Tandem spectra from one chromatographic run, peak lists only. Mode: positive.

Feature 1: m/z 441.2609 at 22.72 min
270.242  4.96%; 288.253  7.67%; 315.145  17.76%; 327.197  3.59%; 329.079  8.63%
335.186  3.52%; 339.192  9.12%; 357.219  3.74%; 367.182  4.67%; 371.222  2.11%
385.191  100.00%; 386.220  2.84%; 395.269  3.21%; 405.291  3.67%; 413.228  3.74%
422.365  2.84%; 423.276  36.50%; 424.285  4.38%

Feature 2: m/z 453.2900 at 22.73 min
210.184  2.60%; 283.123  2.10%; 315.228  7.97%; 316.230  2.79%; 327.076  1.48%
345.239  3.47%; 351.204  4.18%; 352.207  12.04%; 353.201  26.44%; 369.123  5.31%
381.215  2.29%; 382.217  8.59%; 383.211  17.33%; 397.305  2.91%; 411.170  2.06%
415.316  48.07%; 416.319  24.50%; 417.322  5.89%; 422.286  1.63%; 423.279  4.89%
435.279  2.78%; 453.290  100.00%

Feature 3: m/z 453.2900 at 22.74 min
210.113  2.76%; 351.191  5.48%; 352.178  11.05%; 353.175  28.17%; 354.229  2.68%
381.182  5.32%; 382.177  22.14%; 383.184  52.44%; 384.174  6.16%; 397.203  12.79%
411.142  19.10%; 415.286  100.00%; 416.296  41.14%; 417.340  14.34%; 422.237  2.31%
423.260  12.65%; 434.271  9.01%; 435.293  38.94%; 436.321  7.55%

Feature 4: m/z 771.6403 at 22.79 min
184.014  12.14%; 194.960  2.96%; 433.360  6.05%; 459.273  6.98%; 487.334  2.72%
504.461  2.84%; 586.653  6.38%; 599.510  4.37%; 630.676  6.75%; 631.643  2.43%
666.485  2.62%; 673.570  7.53%; 674.683  2.74%; 711.630  6.77%; 715.435  3.07%
728.642  3.18%; 729.480  2.64%; 736.466  4.94%; 745.639  2.55%; 753.516  25.78%
754.579  100.00%; 762.752  2.30%

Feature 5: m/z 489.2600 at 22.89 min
401.020  4.16%; 433.244  14.51%; 451.290  91.46%; 453.292  100.00%; 471.349  4.05%

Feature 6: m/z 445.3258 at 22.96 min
345.238  100.00%; 346.251  4.81%; 389.223  9.17%; 415.323  11.80%; 427.309  17.87%
429.098  6.96%

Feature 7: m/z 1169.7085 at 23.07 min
341.422  3.93%; 518.566  10.16%; 536.644  30.98%; 698.481  27.44%; 716.728  11.05%
776.381  5.31%; 783.318  4.51%; 856.514  4.14%; 857.593  8.90%; 860.651  19.65%
878.509  5.59%; 959.666  3.97%; 1005.342  3.97%; 1050.483  5.93%; 1066.579  5.76%
1082.875  8.92%; 1106.689  4.15%; 1133.976  6.18%; 1134.689  5.47%; 1137.009  4.57%
1151.646  100.00%; 1161.339  5.54%

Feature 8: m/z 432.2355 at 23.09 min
171.069  21.66%; 172.092  15.60%; 281.218  5.61%; 315.238  5.27%; 317.196  4.73%
318.922  5.31%; 320.924  12.04%; 322.871  7.66%; 342.060  24.38%; 342.992  36.55%
343.977  100.00%; 344.984  11.99%; 358.229  4.14%; 361.213  15.32%; 362.069  6.08%
375.236  8.46%; 376.237  13.92%; 385.246  6.69%; 386.336  9.26%; 413.342  5.94%
414.246  37.99%; 415.210  41.53%

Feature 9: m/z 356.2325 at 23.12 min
164.068  7.53%; 177.058  6.51%; 180.048  65.19%; 192.054  34.03%; 193.033  6.31%
268.001  3.07%; 299.141  7.02%; 300.133  100.00%; 310.292  10.97%; 328.186  10.77%
338.264  19.67%; 339.213  3.52%; 341.239  2.92%

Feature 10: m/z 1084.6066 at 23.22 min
251.175  3.20%; 289.186  16.31%; 327.254  3.76%; 459.332  3.13%; 493.324  6.48%
521.506  2.63%; 535.305  33.37%; 573.383  8.95%; 611.405  3.17%; 628.364  2.42%
724.394  3.76%; 741.592  4.86%; 759.567  2.63%; 777.514  11.94%; 779.509  7.70%
819.451  100.00%; 857.490  37.77%; 909.568  15.64%; 948.545  2.38%; 951.510  5.30%
969.559  12.60%; 1067.519  21.17%

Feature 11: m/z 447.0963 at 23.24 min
247.223  2.08%; 283.254  2.71%; 305.183  3.38%; 321.147  4.43%; 345.218  5.41%
346.222  14.48%; 390.202  4.46%; 391.204  100.00%; 401.213  2.73%; 411.258  2.43%
416.324  2.80%; 428.311  6.22%; 429.257  18.90%; 430.259  3.06%; 431.062  11.99%

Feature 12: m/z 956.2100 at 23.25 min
340.011  7.81%; 340.945  2.76%; 341.960  4.14%; 580.163  70.80%; 581.167  29.52%
582.168  100.00%; 598.284  8.69%; 599.268  3.57%; 600.133  13.00%; 695.621  3.86%
696.600  4.04%; 937.861  2.09%; 939.095  21.86%

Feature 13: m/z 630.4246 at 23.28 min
155.123  6.48%; 172.080  30.64%; 341.380  3.97%; 342.270  2.55%; 345.231  2.64%
347.160  8.27%; 403.213  47.31%; 459.299  100.00%; 557.365  5.28%; 574.384  8.23%
612.745  6.37%; 613.445  36.25%

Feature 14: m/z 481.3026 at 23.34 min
281.126  4.19%; 345.238  4.75%; 351.204  2.12%; 363.204  3.05%; 381.214  100.00%
427.316  2.40%; 445.326  12.21%; 451.292  8.38%; 463.292  5.16%; 481.303  68.16%

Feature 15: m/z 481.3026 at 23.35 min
340.292  3.23%; 369.266  2.35%; 381.198  100.00%; 382.143  2.24%; 407.253  2.62%
425.233  25.39%; 435.373  2.68%; 443.268  2.11%; 445.292  20.65%; 451.287  13.26%
462.507  3.40%; 463.307  25.20%; 464.309  3.20%

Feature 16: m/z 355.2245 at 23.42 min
239.171  12.72%; 243.142  2.82%; 255.101  2.63%; 257.215  2.55%; 267.005  16.66%
271.143  3.88%; 281.170  6.15%; 283.220  2.15%; 285.095  4.57%; 297.171  5.93%
298.133  6.14%; 299.136  100.00%; 299.838  5.24%; 309.237  3.31%; 311.269  2.60%
313.202  3.41%; 319.312  7.60%; 320.205  2.07%; 327.215  13.62%; 337.258  36.35%
338.345  6.61%; 340.266  4.17%

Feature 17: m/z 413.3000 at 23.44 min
167.142  49.05%; 245.152  24.48%; 271.168  5.57%; 273.183  3.57%; 283.168  4.43%
301.178  35.74%; 329.246  3.23%; 339.230  4.22%; 357.240  100.00%; 413.302  71.63%

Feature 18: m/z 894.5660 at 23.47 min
527.339  2.30%; 543.297  4.98%; 597.192  7.60%; 635.359  2.42%; 653.255  43.65%
691.350  10.71%; 709.274  100.00%; 709.940  3.58%; 747.429  23.83%; 765.352  87.84%
803.536  7.59%; 821.356  6.39%; 859.543  6.32%; 876.539  2.19%

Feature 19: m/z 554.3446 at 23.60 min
169.040  2.84%; 183.135  2.54%; 211.052  2.55%; 270.238  8.87%; 295.152  30.18%
304.262  6.28%; 344.187  9.66%; 372.238  4.55%; 413.347  4.45%; 498.300  5.11%
510.466  2.26%; 536.373  16.14%; 537.338  100.00%

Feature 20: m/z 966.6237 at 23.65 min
819.488  29.81%; 837.488  100.00%; 838.098  3.11%; 875.537  42.97%; 893.524  75.83%
894.331  2.21%; 931.606  23.39%; 948.530  3.90%; 949.613  11.46%

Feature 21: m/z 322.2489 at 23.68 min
102.091  2.76%; 212.236  100.00%; 242.246  42.46%

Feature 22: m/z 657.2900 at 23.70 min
283.276  2.33%; 292.065  2.94%; 341.380  2.05%; 366.107  2.27%; 584.363  2.51%
594.119  3.11%; 597.366  2.10%; 600.539  2.73%; 601.354  4.03%; 611.525  2.05%
621.449  2.78%; 622.292  12.94%; 638.551  3.84%; 639.654  43.85%; 640.339  100.00%
648.383  2.16%

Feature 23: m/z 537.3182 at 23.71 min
104.107  5.21%; 149.044  4.44%; 167.053  2.04%; 173.095  4.24%; 198.190  2.03%
209.117  5.08%; 264.267  7.14%; 265.271  2.34%; 268.090  29.98%; 269.098  100.00%
270.102  4.39%; 277.177  3.37%; 281.051  3.84%; 282.050  4.91%; 298.312  2.14%
299.060  6.00%; 300.061  8.61%; 360.026  2.06%; 416.032  2.03%; 501.383  2.92%
520.916  15.52%; 521.913  8.17%

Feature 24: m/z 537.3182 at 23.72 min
191.048  18.76%; 209.068  8.12%; 269.053  100.00%; 270.134  12.22%; 277.238  8.53%
279.138  6.21%; 281.105  7.40%; 282.122  9.80%; 288.313  5.88%; 289.169  12.45%
313.251  5.38%; 439.166  14.36%; 455.375  6.54%; 480.312  4.91%; 481.297  11.36%
501.361  11.48%; 504.113  25.34%; 518.541  31.71%; 519.528  71.73%; 520.262  66.16%
521.066  14.67%; 528.206  5.27%

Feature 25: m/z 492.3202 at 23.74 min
210.106  8.89%; 211.137  2.42%; 227.165  3.09%; 320.336  4.23%; 338.330  25.34%
418.273  2.34%; 435.392  3.30%; 436.238  17.00%; 449.272  2.90%; 456.337  6.84%
474.336  100.00%; 475.303  47.80%

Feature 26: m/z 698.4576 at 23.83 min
264.304  2.26%; 311.326  2.31%; 513.406  2.36%; 518.513  31.74%; 520.582  4.45%
536.505  15.21%; 564.339  3.35%; 569.354  6.26%; 600.606  14.73%; 607.424  13.23%
625.379  100.00%; 638.569  4.64%; 642.413  3.39%; 663.319  11.35%; 668.408  5.66%
680.559  25.17%; 681.468  63.62%

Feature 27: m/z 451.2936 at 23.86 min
233.152  3.68%; 269.126  3.86%; 281.126  3.97%; 296.321  4.07%; 315.227  11.62%
333.238  2.43%; 345.238  4.70%; 351.204  100.00%; 369.188  3.35%; 369.225  2.81%
381.214  26.10%; 385.305  2.31%; 395.255  4.17%; 397.305  4.03%; 413.300  6.54%
415.315  97.67%; 421.282  10.05%; 433.281  8.60%

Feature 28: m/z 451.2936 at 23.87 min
233.117  2.99%; 338.230  2.16%; 339.270  2.53%; 351.213  57.51%; 352.192  3.08%
369.197  7.59%; 381.206  38.05%; 394.292  7.17%; 395.218  15.95%; 413.310  8.93%
414.312  4.20%; 415.313  100.00%; 416.321  4.47%; 421.290  8.15%; 423.371  2.04%
432.355  3.53%; 433.328  24.89%; 434.230  2.98%

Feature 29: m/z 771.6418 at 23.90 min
184.074  29.20%; 228.139  27.54%; 244.125  34.57%; 270.221  11.68%; 311.226  11.56%
408.376  11.87%; 431.297  14.78%; 432.307  12.78%; 433.161  37.67%; 459.338  55.66%
460.301  31.40%; 461.288  22.23%; 586.787  10.40%; 599.641  27.56%; 630.700  21.75%
637.608  22.29%; 638.543  16.28%; 673.615  33.98%; 715.568  10.55%; 736.532  16.52%
753.443  100.00%; 754.548  77.05%

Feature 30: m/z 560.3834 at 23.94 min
177.032  11.59%; 270.239  3.03%; 291.289  3.05%; 298.367  3.45%; 417.206  6.99%
419.387  9.09%; 430.274  2.74%; 455.264  2.86%; 471.277  7.59%; 473.415  3.99%
486.375  5.73%; 490.172  6.93%; 491.123  4.81%; 503.494  2.84%; 504.269  31.98%
514.402  4.57%; 522.379  3.48%; 524.444  8.81%; 525.378  8.90%; 542.362  100.00%
543.358  61.47%; 551.547  5.28%

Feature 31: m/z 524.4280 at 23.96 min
123.056  1.13%; 184.008  3.50%; 195.151  1.81%; 211.148  3.53%; 239.164  3.10%
254.205  2.69%; 270.254  23.33%; 271.233  1.94%; 281.123  2.62%; 286.117  3.13%
288.225  2.39%; 338.243  1.31%; 339.272  1.32%; 342.167  3.53%; 468.439  2.87%
469.140  4.61%; 488.408  1.24%; 495.428  1.40%; 505.467  1.85%; 506.410  53.08%
507.392  25.20%; 524.433  100.00%

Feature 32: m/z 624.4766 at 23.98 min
129.005  3.42%; 140.995  5.39%; 157.039  2.65%; 169.091  2.47%; 171.078  2.46%
209.089  2.59%; 237.070  4.98%; 239.152  4.14%; 281.108  27.69%; 293.147  4.30%
313.243  19.35%; 314.243  10.23%; 332.311  4.58%; 337.164  100.00%; 338.185  7.67%
339.309  4.44%; 340.333  3.19%; 367.234  5.43%; 368.329  2.67%; 414.238  4.47%
439.325  2.67%; 606.471  6.95%

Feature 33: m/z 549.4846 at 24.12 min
121.018  3.64%; 123.076  5.04%; 135.022  6.58%; 137.115  4.51%; 149.072  2.91%
151.159  1.64%; 165.132  1.63%; 211.153  2.66%; 219.142  8.04%; 221.153  2.63%
237.179  37.60%; 239.183  24.07%; 265.185  6.10%; 293.191  6.38%; 414.856  1.76%
460.968  3.32%; 475.428  6.70%; 493.335  2.11%; 531.382  2.39%; 532.347  4.36%
540.965  71.78%; 549.480  100.00%

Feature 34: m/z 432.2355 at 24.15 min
311.283  100.00%; 312.262  3.27%; 320.891  4.34%; 322.917  2.61%; 341.991  4.61%
342.999  8.69%; 344.000  20.58%; 375.286  2.03%; 376.193  3.04%; 385.384  2.40%
414.290  7.64%; 415.219  27.10%

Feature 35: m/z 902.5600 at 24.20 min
297.239  3.00%; 357.198  4.60%; 436.665  2.38%; 471.360  7.90%; 603.671  2.64%
620.598  2.78%; 641.479  3.23%; 642.615  6.54%; 685.576  3.70%; 717.602  3.43%
760.484  3.05%; 784.530  2.29%; 815.517  3.56%; 817.387  3.81%; 832.493  4.38%
846.540  2.72%; 866.315  6.40%; 867.480  5.99%; 868.572  2.94%; 884.616  32.76%
885.652  28.32%; 902.556  100.00%

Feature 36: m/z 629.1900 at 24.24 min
171.050  7.57%; 203.106  4.09%; 223.038  7.13%; 224.010  4.15%; 269.226  6.30%
270.187  5.75%; 271.248  4.27%; 341.276  100.00%; 342.279  95.56%; 343.290  19.53%
345.258  13.29%; 355.038  3.31%; 356.076  3.23%; 371.165  10.09%; 372.087  18.54%
446.108  7.75%; 573.475  6.93%; 593.601  6.31%; 594.256  8.98%; 610.624  11.97%
611.475  30.86%; 612.355  13.78%

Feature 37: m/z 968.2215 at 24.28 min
339.938  7.29%; 340.973  2.59%; 594.198  38.09%; 595.178  100.00%; 595.793  3.07%
612.161  5.61%; 613.183  14.45%; 952.079  11.34%

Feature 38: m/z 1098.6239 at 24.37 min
265.147  2.58%; 289.123  14.43%; 327.152  2.14%; 493.318  2.40%; 549.314  31.47%
573.409  10.39%; 609.347  4.19%; 741.436  3.59%; 759.452  2.82%; 777.471  4.34%
793.443  7.89%; 833.499  100.00%; 857.469  33.81%; 909.472  11.27%; 965.559  4.31%
983.533  12.82%; 1081.547  8.59%

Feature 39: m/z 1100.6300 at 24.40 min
289.159  10.89%; 290.124  10.35%; 549.418  13.16%; 550.334  23.01%; 551.458  14.31%
573.358  4.11%; 574.380  8.09%; 610.385  3.26%; 743.453  6.57%; 794.599  6.93%
795.472  9.08%; 833.504  11.99%; 834.471  45.41%; 835.459  100.00%; 857.580  8.71%
858.493  14.27%; 859.556  32.89%; 911.563  11.05%; 967.584  7.28%; 985.569  8.06%
1082.697  5.89%; 1083.576  17.24%

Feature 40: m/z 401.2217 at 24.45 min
219.044  2.14%; 289.102  2.48%; 345.155  100.00%; 383.257  6.58%; 401.218  31.08%

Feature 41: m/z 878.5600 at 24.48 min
184.081  18.73%; 287.007  17.42%; 579.385  23.22%; 594.441  52.20%; 597.268  11.46%
599.591  24.95%; 618.584  12.90%; 621.635  12.43%; 622.722  14.84%; 637.428  12.10%
640.484  11.32%; 693.516  43.87%; 712.476  26.81%; 738.681  10.89%; 749.478  15.97%
818.690  12.37%; 822.612  13.73%; 842.593  14.32%; 843.438  30.18%; 844.597  27.25%
860.585  100.00%; 861.591  66.26%

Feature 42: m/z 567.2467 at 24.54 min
211.147  18.77%; 321.992  17.75%; 497.374  2.62%; 548.691  2.25%; 550.145  100.00%
550.780  3.04%

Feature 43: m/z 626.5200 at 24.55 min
157.047  2.23%; 159.040  2.25%; 171.043  3.22%; 173.067  2.05%; 185.049  2.60%
199.055  2.74%; 201.086  2.96%; 203.105  4.57%; 213.112  2.26%; 239.163  2.99%
265.250  2.26%; 269.172  6.11%; 270.165  5.07%; 313.224  6.40%; 314.218  2.47%
339.257  100.00%; 340.247  71.92%; 341.114  2.11%; 343.212  2.07%; 369.244  4.80%
370.249  2.61%; 626.518  7.40%

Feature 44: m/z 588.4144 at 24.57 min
132.068  100.00%; 270.325  2.55%; 392.297  8.29%; 425.246  3.89%; 475.286  3.14%
532.305  9.91%; 543.116  2.18%; 544.505  3.44%; 550.246  2.16%; 552.458  4.62%
553.488  7.31%; 570.430  21.67%; 571.344  39.77%; 579.609  2.36%

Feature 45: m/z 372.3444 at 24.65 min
129.049  38.31%; 270.246  100.00%; 271.096  2.45%; 283.177  5.55%; 316.322  3.63%
354.285  3.06%; 356.062  2.77%; 372.350  60.50%

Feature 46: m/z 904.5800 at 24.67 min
184.024  2.30%; 286.923  31.15%; 288.002  5.08%; 341.205  3.74%; 353.230  2.62%
385.306  2.98%; 644.535  4.45%; 646.597  2.60%; 648.568  2.33%; 744.609  2.45%
799.648  4.12%; 844.021  2.00%; 844.781  18.19%; 845.718  2.47%; 848.426  2.10%
868.715  4.52%; 875.648  3.80%; 886.570  28.05%; 887.682  100.00%

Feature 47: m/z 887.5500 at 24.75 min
282.969  3.19%; 369.278  2.92%; 370.277  3.85%; 625.558  14.82%; 626.593  26.78%
627.546  100.00%; 628.239  3.49%; 851.704  2.06%; 869.509  12.92%; 870.407  4.46%

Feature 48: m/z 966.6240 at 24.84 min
259.157  23.35%; 527.375  7.40%; 545.398  15.70%; 583.377  8.45%; 637.464  11.11%
639.368  24.32%; 747.416  17.77%; 763.441  16.83%; 781.456  19.04%; 785.554  42.48%
801.496  7.69%; 803.487  44.17%; 819.562  31.10%; 837.453  21.40%; 841.604  100.00%
859.483  42.38%; 875.603  25.51%; 897.595  96.73%; 903.664  5.35%; 915.667  18.05%
931.634  52.59%; 948.643  10.69%

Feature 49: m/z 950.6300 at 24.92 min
298.938  3.82%; 363.167  4.02%; 417.447  4.86%; 475.334  7.84%; 476.314  4.23%
611.262  4.14%; 690.452  22.01%; 765.482  11.02%; 803.465  7.37%; 807.533  7.28%
820.863  4.34%; 821.618  12.90%; 859.522  5.57%; 890.106  5.67%; 890.762  12.47%
894.479  4.22%; 897.625  4.14%; 913.794  3.90%; 915.605  13.40%; 932.603  28.25%
933.782  100.00%; 934.637  5.61%

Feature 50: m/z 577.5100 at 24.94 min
135.039  10.14%; 149.077  9.44%; 237.139  19.95%; 239.162  58.69%; 247.202  28.32%
265.204  100.00%; 267.192  11.11%; 270.259  9.17%; 313.232  12.40%; 314.317  12.35%
315.290  8.76%; 320.207  10.98%; 321.226  42.54%; 341.256  11.62%; 419.213  15.36%
475.350  10.55%; 503.496  31.50%; 521.405  28.16%; 541.273  8.79%; 559.399  62.59%
560.397  32.91%; 569.064  12.78%

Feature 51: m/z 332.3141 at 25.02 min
74.061  8.76%; 118.128  3.96%; 122.038  100.00%; 122.874  2.73%; 195.161  15.43%
196.158  20.07%; 205.098  2.16%; 248.245  4.08%; 250.197  3.22%; 262.323  2.71%
276.221  12.75%; 277.055  7.12%; 284.278  80.84%; 285.294  8.12%; 288.261  3.30%
289.227  2.32%; 290.232  5.09%; 296.190  9.41%; 297.323  8.51%; 304.228  7.39%
314.262  83.15%; 315.226  25.19%

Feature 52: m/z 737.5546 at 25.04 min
184.069  22.11%; 210.986  13.45%; 263.198  48.08%; 265.267  19.69%; 301.195  17.55%
319.317  18.82%; 453.179  11.51%; 455.278  18.05%; 471.206  11.30%; 475.300  61.76%
550.442  15.76%; 552.491  58.21%; 583.579  19.77%; 601.635  44.81%; 639.575  28.18%
677.407  14.44%; 681.343  14.60%; 701.410  18.16%; 707.486  11.61%; 719.540  100.00%
720.540  45.54%; 728.683  13.40%

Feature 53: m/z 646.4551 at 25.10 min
132.041  69.44%; 184.069  10.96%; 270.236  8.05%; 341.239  12.65%; 343.178  9.07%
419.351  17.48%; 420.291  22.70%; 437.338  65.23%; 496.245  8.80%; 503.371  19.12%
505.406  10.80%; 548.527  9.21%; 586.401  18.91%; 590.397  27.49%; 591.434  11.53%
610.667  20.18%; 611.505  22.91%; 627.586  16.42%; 628.523  100.00%; 629.401  80.58%
637.271  24.60%; 638.032  13.77%

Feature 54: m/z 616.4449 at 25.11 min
270.115  9.58%; 288.325  7.97%; 327.322  15.97%; 328.323  24.91%; 329.337  20.12%
341.260  12.81%; 356.174  7.81%; 441.360  7.93%; 475.364  8.81%; 481.455  11.16%
515.358  27.98%; 517.405  7.34%; 529.446  11.16%; 556.327  10.41%; 559.617  11.06%
560.385  22.31%; 573.339  14.32%; 580.202  33.94%; 581.399  40.55%; 598.259  98.00%
599.280  75.00%; 607.589  100.00%

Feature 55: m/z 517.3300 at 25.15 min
292.080  2.44%; 347.139  7.17%; 348.142  22.64%; 349.145  22.77%; 403.201  10.07%
404.205  60.64%; 405.207  100.00%; 460.267  7.02%; 461.270  24.65%; 517.333  3.48%

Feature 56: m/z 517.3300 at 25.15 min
403.199  2.09%; 404.219  7.13%; 405.221  4.95%; 459.336  14.14%; 460.301  100.00%
461.264  82.03%

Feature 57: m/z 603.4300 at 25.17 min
163.087  20.25%; 239.159  21.95%; 240.160  16.62%; 263.134  16.59%; 265.176  49.81%
272.191  16.52%; 289.181  14.26%; 290.172  22.06%; 313.214  12.91%; 314.237  13.04%
319.229  20.49%; 320.195  13.34%; 321.183  12.75%; 341.218  12.98%; 345.226  63.08%
346.237  100.00%; 347.226  18.84%; 528.487  20.11%; 529.539  14.64%; 546.564  13.40%
547.381  17.77%; 585.571  24.36%

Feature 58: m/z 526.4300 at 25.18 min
195.137  16.03%; 196.141  10.59%; 270.278  29.38%; 271.281  35.36%; 272.285  3.73%
281.174  4.57%; 282.177  4.77%; 343.230  2.75%; 507.422  63.93%; 508.425  14.87%
526.436  100.00%

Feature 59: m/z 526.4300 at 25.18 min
270.275  16.65%; 271.276  21.07%; 282.149  2.75%; 507.484  100.00%; 508.462  25.97%

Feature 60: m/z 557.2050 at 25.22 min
183.084  10.85%; 339.975  11.16%; 538.907  2.58%; 540.123  100.00%

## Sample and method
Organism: Homo sapiens
Acquired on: LTQ Orbitrap Velos
Preparation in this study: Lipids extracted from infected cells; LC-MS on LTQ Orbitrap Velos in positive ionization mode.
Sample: strain: 2B4; dose: MOI 5; method: lipidomics, positive ionization, LTQ Orbitrap Velos; material: cells; treatment: icSARS-CoV infection; time: 12 h post-infection
Dataset: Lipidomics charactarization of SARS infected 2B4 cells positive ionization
